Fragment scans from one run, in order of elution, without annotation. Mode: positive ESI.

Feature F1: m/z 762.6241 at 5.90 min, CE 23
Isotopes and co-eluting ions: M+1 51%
Big peaks (20-100%):
762.6238
Small peaks (0-5%):
184.0733 498.3786 500.3941

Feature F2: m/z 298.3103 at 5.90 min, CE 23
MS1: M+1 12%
Big peaks (20-100%):
298.3104
Small peaks (0-5%):
57.0698

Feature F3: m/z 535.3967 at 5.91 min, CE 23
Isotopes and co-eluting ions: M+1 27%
Big peaks (20-100%):
535.3964
Small peaks (0-5%):
214.9859 281.0511 299.0611 369.3001 415.0347 503.1076

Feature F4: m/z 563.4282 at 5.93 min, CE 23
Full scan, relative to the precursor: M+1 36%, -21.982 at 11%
Big peaks (20-100%):
563.4275

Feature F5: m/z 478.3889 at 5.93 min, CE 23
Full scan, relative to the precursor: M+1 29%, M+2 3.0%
Big peaks (20-100%):
88.1118 97.9515 108.0088 113.9759 310.7226 378.0298

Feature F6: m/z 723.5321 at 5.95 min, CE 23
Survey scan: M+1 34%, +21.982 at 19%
Big peaks (20-100%):
184.0733 664.4562
Mid-size peaks (5-20%):
185.0767 314.0848 336.0665 552.3320 607.3910 608.3941
Small peaks (0-5%):
381.3209 663.4549

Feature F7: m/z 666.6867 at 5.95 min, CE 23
Big peaks (20-100%):
102.1276 553.3351 554.3371 565.5665 609.3972 610.4002
Mid-size peaks (5-20%):
184.0734 497.2703 498.2748 643.5860

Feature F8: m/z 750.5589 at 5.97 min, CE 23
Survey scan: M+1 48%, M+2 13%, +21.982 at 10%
Big peaks (20-100%):
88.1120 184.0733
Mid-size peaks (5-20%):
607.3893 663.4534 750.5602
Small peaks (0-5%):
551.3264

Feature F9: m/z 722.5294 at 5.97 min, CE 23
Big peaks (20-100%):
184.0733 607.3906 663.4536 722.5391
Mid-size peaks (5-20%):
380.3164 551.3280
Small peaks (0-5%):
314.0851 381.3195 496.3395 592.4630

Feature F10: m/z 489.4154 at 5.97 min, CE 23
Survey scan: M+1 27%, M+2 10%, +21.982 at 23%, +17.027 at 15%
Big peaks (20-100%):
377.1876 433.2502 471.4044 489.4151
Mid-size peaks (5-20%):
237.1333 405.3217 434.2520
Small peaks (0-5%):
102.8510 262.0343 418.9934

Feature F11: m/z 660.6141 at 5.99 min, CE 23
Big peaks (20-100%):
378.3368 380.3523 642.5809 643.5867
Mid-size peaks (5-20%):
391.3054 396.3475 398.3630 625.5739
Small peaks (0-5%):
381.3554 592.4621

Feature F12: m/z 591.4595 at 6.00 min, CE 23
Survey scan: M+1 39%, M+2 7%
Big peaks (20-100%):
591.4584

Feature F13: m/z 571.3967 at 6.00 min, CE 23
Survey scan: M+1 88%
Big peaks (20-100%):
571.3964
Small peaks (0-5%):
78.8907 100.8589 105.1395

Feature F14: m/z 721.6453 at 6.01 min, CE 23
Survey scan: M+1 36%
Big peaks (20-100%):
721.6445
Small peaks (0-5%):
184.0733 380.3161 591.4583 607.3900 663.4545

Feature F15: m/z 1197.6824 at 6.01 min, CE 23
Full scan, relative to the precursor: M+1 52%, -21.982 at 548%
Big peaks (20-100%):
1197.6829
Mid-size peaks (5-20%):
336.0666 884.6061 1179.6722
Small peaks (0-5%):
520.5090 535.3951 591.4565 685.4358 885.6089 1180.6731

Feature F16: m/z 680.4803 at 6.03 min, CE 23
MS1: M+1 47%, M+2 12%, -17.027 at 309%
Big peaks (20-100%):
115.0864 184.0735 265.2529 379.3322 380.3357 397.3430 398.3445 607.3920 662.5890 663.4509

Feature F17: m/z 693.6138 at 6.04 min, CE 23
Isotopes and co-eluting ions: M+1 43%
Big peaks (20-100%):
693.6136
Small peaks (0-5%):
80.0056 184.0732 215.8615 239.7318 241.0197 339.2162 352.2845 563.4282 626.6302

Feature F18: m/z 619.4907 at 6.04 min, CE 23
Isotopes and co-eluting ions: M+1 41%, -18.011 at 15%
Big peaks (20-100%):
619.4898

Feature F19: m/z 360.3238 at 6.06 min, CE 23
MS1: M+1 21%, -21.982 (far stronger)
Big peaks (20-100%):
360.3236

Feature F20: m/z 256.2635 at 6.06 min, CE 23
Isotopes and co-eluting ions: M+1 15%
Big peaks (20-100%):
256.2633

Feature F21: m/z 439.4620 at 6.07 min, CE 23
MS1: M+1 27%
Big peaks (20-100%):
57.9466 105.0244 248.2244 307.1449

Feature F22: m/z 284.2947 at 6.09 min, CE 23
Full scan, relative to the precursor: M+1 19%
Big peaks (20-100%):
284.2947

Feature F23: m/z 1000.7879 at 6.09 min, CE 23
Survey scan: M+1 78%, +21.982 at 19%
Big peaks (20-100%):
551.3284 607.3904 663.4531
Mid-size peaks (5-20%):
355.0711 495.2646 608.3940 664.4568
Small peaks (0-5%):
357.0689 371.1022 429.0898

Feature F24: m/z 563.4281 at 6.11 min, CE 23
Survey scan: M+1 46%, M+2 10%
Big peaks (20-100%):
563.4274

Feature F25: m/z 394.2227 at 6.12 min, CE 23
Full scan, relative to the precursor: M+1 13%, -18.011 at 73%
Big peaks (20-100%):
58.9926 70.9494 119.1407 202.0875 209.1171

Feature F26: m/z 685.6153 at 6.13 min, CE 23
Big peaks (20-100%):
355.0696 356.0702 359.0284 360.0293 429.0887 430.0893 431.0864 643.5871
Mid-size peaks (5-20%):
88.1120 357.0673

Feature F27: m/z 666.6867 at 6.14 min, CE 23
Big peaks (20-100%):
553.3345 554.3376 565.5659 609.3967 610.4006
Mid-size peaks (5-20%):
102.1276 184.0733 281.2950 497.2719 498.2746

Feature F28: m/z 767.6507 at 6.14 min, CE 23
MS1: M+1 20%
Big peaks (20-100%):
767.6528
Mid-size peaks (5-20%):
102.1277
Small peaks (0-5%):
103.1311 184.0734 429.2015 459.2483 501.3957 502.4060 503.4087 666.4628

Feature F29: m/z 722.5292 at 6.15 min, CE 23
Big peaks (20-100%):
184.0733 607.3904 663.4533 722.5384
Mid-size peaks (5-20%):
380.3159 381.3197 439.3886 496.3395 551.3268 592.4629

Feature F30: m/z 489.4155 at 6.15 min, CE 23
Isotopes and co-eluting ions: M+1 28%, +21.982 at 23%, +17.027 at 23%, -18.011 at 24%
Big peaks (20-100%):
377.1881 433.2504 471.4044 489.4153
Mid-size peaks (5-20%):
237.1336 405.3223 434.2535
Small peaks (0-5%):
154.1081 378.1908 416.8771

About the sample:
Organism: Homo sapiens
Instrument: Thermo Orbitrap Exploris 240
Material: cultured fibroblast cells
Treatment: HCMV infection (TB40/E-GFP)
Time: 72 hours post infection
Strain: HFF-hTERT fibroblasts
Sample: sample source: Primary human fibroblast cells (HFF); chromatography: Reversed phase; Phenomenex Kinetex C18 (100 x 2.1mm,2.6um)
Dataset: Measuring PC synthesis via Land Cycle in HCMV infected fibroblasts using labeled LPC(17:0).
